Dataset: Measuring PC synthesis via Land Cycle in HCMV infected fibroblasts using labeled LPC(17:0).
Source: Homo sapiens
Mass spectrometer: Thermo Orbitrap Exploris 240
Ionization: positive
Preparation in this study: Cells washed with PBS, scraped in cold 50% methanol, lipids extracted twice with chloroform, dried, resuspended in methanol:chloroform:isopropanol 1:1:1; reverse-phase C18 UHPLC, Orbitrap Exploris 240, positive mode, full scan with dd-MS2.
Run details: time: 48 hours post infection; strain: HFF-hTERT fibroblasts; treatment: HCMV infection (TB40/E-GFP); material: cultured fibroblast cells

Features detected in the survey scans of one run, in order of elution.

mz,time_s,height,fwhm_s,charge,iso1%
666.640,519,2.6e5,5,1,45
709.718,519,1.7e5,4,-,-
618.546,519,1.5e5,4,-,-
623.500,519,1.3e5,4,-,-
802.571,519,1.2e5,8,1,75
794.687,520,9.1e5,4,1,52
913.818,520,8.4e5,5,1,60
780.588,520,4.7e5,7,1,45
710.714,520,4.2e5,4,1,50
866.743,520,1.5e5,6,1,72
696.697,520,1.2e5,3,-,-
770.667,520,9.8e4,3,-,-
650.645,520,9.6e4,3,-,-
643.527,520,1.1e6,8,1,46
609.593,520,5.1e5,4,1,41
632.634,520,2.3e5,5,1,48
878.688,520,2.3e5,4,-,-
899.803,520,1.8e5,4,-,-
686.572,520,1.5e5,6,1,57
523.509,520,1.4e5,4,-,-
659.501,520,1.2e5,6,-,-
856.705,520,1.1e5,4,-,-
296.295,520,9.2e4,3,-,-
734.666,520,9.1e4,4,-,-
916.679,520,9.1e4,8,-,-
541.519,520,8.8e4,3,-,-
708.650,521,2.7e5,6,1,48
902.666,521,1.9e5,5,-,-
680.619,521,1.6e5,6,1,52
766.675,521,1.4e5,5,-,-
896.645,521,1.4e5,14,-,-
563.501,521,1.1e5,4,-,-
1226.049,521,1.1e5,3,-,-
313.274,522,1.0e6,4,1,21
603.535,522,9.9e5,6,1,40
670.635,522,7.3e5,4,1,39
698.255,522,6.7e5,5,1,61
642.602,522,5.5e5,4,1,49
728.657,522,4.7e5,5,1,62
520.509,522,3.6e5,4,1,33
610.543,522,3.1e5,4,1,40
621.485,522,3.0e5,4,1,37
689.681,522,2.8e5,5,1,50
1188.033,522,2.6e5,4,1,79
742.671,522,2.2e5,4,-,-
570.550,522,2.2e5,5,1,44
649.518,522,2.0e5,6,1,50
880.678,522,1.9e5,14,1,75
660.612,522,1.7e5,6,1,45
673.499,522,1.6e5,4,1,62
893.681,522,1.6e5,19,-,-
692.656,522,1.5e5,4,1,56
656.619,522,1.5e5,4,-,-
851.668,522,1.4e5,8,-,-
621.545,522,1.1e5,4,-,-
772.664,522,1.0e5,4,-,-
770.706,522,8.2e4,3,-,-
735.734,522,9.6e5,5,1,52
730.614,522,8.4e5,4,1,57
583.530,522,2.8e5,4,1,46
761.731,522,2.1e5,6,1,58
721.719,522,1.5e5,5,-,-
818.604,522,1.3e5,4,-,-
593.598,523,1.1e6,5,1,39
656.598,523,1.0e6,4,1,47
860.696,523,6.7e5,4,1,52
838.714,523,6.1e5,4,1,46
646.525,523,9.9e4,9,-,-
939.833,523,9.8e4,3,-,-
662.572,524,8.0e5,4,1,47
825.683,524,4.7e5,8,1,30
694.719,524,2.7e5,5,1,56
892.680,524,2.5e5,16,-,-
850.665,524,2.4e5,16,-,-
789.655,524,1.6e5,12,1,58
721.595,524,1.6e5,4,-,-
732.649,524,1.5e5,6,1,65
645.545,524,1.3e5,3,1,53
853.714,524,1.1e5,9,-,-
680.703,524,1.0e5,3,-,-
885.710,524,9.4e4,16,-,-
830.665,524,6.0e5,15,-,-
667.527,524,4.6e5,4,1,44
746.666,524,4.3e5,5,1,49
868.679,525,6.9e5,15,1,61
784.622,525,5.1e5,8,1,45
385.092,525,8.9e4,15,-,-
419.243,525,8.7e4,20,-,-
806.603,525,2.0e5,8,1,48
899.652,525,1.2e5,9,1,67
923.662,525,8.4e4,9,-,-
831.667,526,3.7e5,14,-,-
672.629,526,1.5e5,5,1,40
835.666,526,1.4e5,12,1,62
809.673,526,1.3e5,11,-,-
892.760,526,1.1e5,5,1,70
654.619,526,8.8e4,7,-,-
832.725,526,8.7e4,11,-,-
788.651,527,2.6e5,16,-,-
853.653,527,1.2e5,8,-,-
895.641,527,1.2e5,9,-,-
905.669,527,4.2e5,11,1,61
851.700,527,3.5e5,10,1,52
835.696,527,2.6e5,10,-,-
655.528,527,1.6e5,4,-,-
922.659,527,1.3e5,11,-,-
973.657,527,1.3e5,10,1,54
922.771,527,1.1e5,6,1,59
332.321,527,1.0e5,4,-,-
1002.781,527,1.0e5,4,1,71
749.750,527,8.7e4,4,-,-
631.603,528,8.0e5,4,1,35
715.697,528,5.4e5,4,1,52
706.613,528,3.4e5,4,1,58
650.572,528,3.0e5,4,1,43
734.666,528,1.9e5,6,1,66
827.671,528,1.4e5,21,-,-
609.545,528,1.1e5,6,-,-
711.734,528,1.1e5,3,-,-
530.478,528,9.4e4,4,-,-
790.710,528,8.6e4,4,-,-
636.559,529,5.0e5,4,1,47
610.613,529,4.6e5,4,1,44
754.672,529,2.4e5,4,1,37
596.566,529,2.4e5,5,1,41
689.589,529,1.4e5,4,-,-
838.184,529,1.3e5,8,-,-
682.635,529,1.1e5,4,-,-
675.534,529,8.5e4,4,-,-
344.321,529,8.5e4,4,-,-
772.682,529,8.1e4,3,-,-
836.696,529,1.1e6,5,-,-
814.714,529,1.1e6,4,-,-
591.535,529,1.1e6,5,1,43
696.650,529,3.3e5,5,1,53
668.619,529,2.2e5,4,1,44
915.834,529,1.8e5,4,1,63
647.501,529,1.4e5,4,1,52
761.751,529,1.3e5,4,1,69
654.640,529,1.1e5,6,1,54
652.660,529,1.0e5,4,-,-
919.691,529,8.7e4,8,-,-
967.640,529,8.4e4,11,-,-
660.632,530,4.0e5,4,1,45
863.696,530,3.2e5,10,1,67
642.618,530,3.2e5,5,1,51
824.614,530,2.1e5,7,1,44
858.685,530,1.6e5,12,-,-
688.588,530,1.5e5,5,-,-
873.710,530,1.3e5,16,-,-
618.619,531,1.9e5,4,1,55
589.517,531,9.9e4,9,-,-
834.637,531,1.3e5,6,-,-
658.611,532,3.3e5,4,1,49
549.524,532,8.8e4,8,-,-
763.748,532,8.2e4,4,-,-
721.595,532,1.0e6,4,1,48
856.679,532,8.9e5,13,-,-
716.640,532,7.8e5,5,1,42
800.734,532,6.1e5,4,1,54
681.602,532,4.6e5,4,1,58
749.729,532,3.4e5,3,1,45
862.713,532,2.9e5,7,-,-
737.747,532,2.7e5,7,1,62
850.630,532,2.6e5,5,1,45
794.604,532,2.1e5,6,1,41
586.592,532,1.8e5,3,-,-
840.729,532,1.4e5,4,-,-
649.613,532,1.3e5,3,-,-
786.718,532,1.2e5,3,-,-
826.713,533,1.1e6,4,1,46
848.695,533,9.9e5,4,1,55
828.648,533,7.1e5,6,1,54
772.621,533,5.0e5,7,1,46
826.668,533,2.9e5,21,-,-
709.718,533,2.5e5,4,1,63
808.703,533,1.8e5,4,1,36
732.629,533,1.5e5,4,-,-
927.833,533,1.5e5,4,1,55
575.501,533,1.2e5,4,-,-
748.734,533,1.0e5,4,-,-
663.495,534,2.0e5,5,-,-
453.394,534,1.0e6,6,1,34
684.614,534,9.8e5,4,1,50
577.517,534,4.8e5,4,1,38
656.655,534,3.2e5,3,1,49
669.577,534,1.6e5,6,-,-
810.637,534,1.5e5,11,1,66
715.509,534,1.0e5,3,-,-
724.646,534,8.9e4,3,-,-
481.425,535,8.5e5,4,1,28
537.523,535,6.1e5,4,1,41
555.535,535,5.3e5,4,1,37
857.682,535,5.2e5,14,-,-
652.587,535,4.1e5,7,1,48
894.694,535,3.4e5,14,1,68
776.652,535,2.3e5,14,1,64
736.681,535,2.0e5,7,-,-
657.543,535,1.9e5,7,1,37
332.321,535,1.3e5,3,-,-
